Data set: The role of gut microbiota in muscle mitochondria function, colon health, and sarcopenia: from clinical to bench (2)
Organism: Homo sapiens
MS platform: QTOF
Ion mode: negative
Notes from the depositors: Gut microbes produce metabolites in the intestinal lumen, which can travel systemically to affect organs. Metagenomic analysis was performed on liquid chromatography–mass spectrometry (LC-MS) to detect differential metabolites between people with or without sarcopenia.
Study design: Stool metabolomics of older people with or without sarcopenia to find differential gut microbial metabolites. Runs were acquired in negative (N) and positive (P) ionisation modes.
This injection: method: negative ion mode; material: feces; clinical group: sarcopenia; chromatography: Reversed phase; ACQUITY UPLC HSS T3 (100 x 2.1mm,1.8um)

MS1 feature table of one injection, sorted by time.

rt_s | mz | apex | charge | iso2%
584 | 162.914 | 4.9e2 | - | -
584 | 442.189 | 3.6e2 | - | -
584 | 174.967 | 3.2e2 | - | -
584 | 311.168 | 2.8e2 | - | -
584 | 539.329 | 2.7e2 | - | -
584 | 509.216 | 2.7e2 | - | -
585 | 376.262 | 1.1e3 | - | -
585 | 535.307 | 9.6e2 | 1 | -
585 | 716.580 | 3.2e2 | - | -
585 | 563.333 | 3.0e2 | - | -
585 | 249.963 | 2.8e2 | - | -
585 | 433.248 | 6.9e2 | - | -
585 | 575.139 | 6.8e2 | - | -
585 | 199.851 | 5.7e2 | - | -
585 | 549.318 | 3.1e2 | - | -
585 | 245.894 | 2.6e2 | - | -
586 | 515.206 | 5.0e2 | - | -
586 | 541.318 | 4.1e2 | - | -
586 | 97.931 | 7.3e2 | - | -
586 | 138.890 | 4.9e2 | - | -
586 | 973.414 | 4.3e2 | - | -
587 | 457.292 | 4.4e2 | - | -
588 | 195.811 | 1.3e3 | - | -
588 | 786.838 | 3.0e2 | - | -
589 | 347.279 | 1.0e3 | - | -
589 | 323.235 | 8.8e2 | - | -
589 | 236.816 | 3.5e2 | - | -
589 | 59.015 | 4.2e2 | - | -
589 | 201.906 | 3.6e2 | - | -
590 | 101.925 | 4.6e2 | - | -
591 | 384.236 | 1.1e3 | - | -
591 | 381.260 | 7.4e2 | - | -
591 | 357.216 | 3.9e2 | - | -
591 | 255.790 | 3.4e2 | - | -
591 | 227.202 | 2.8e2 | - | -
592 | 253.794 | 4.9e2 | - | -
594 | 243.899 | 3.4e2 | - | -
594 | 465.303 | 2.7e2 | - | -
595 | 558.176 | 5.6e2 | - | -
595 | 347.279 | 5.6e2 | - | -
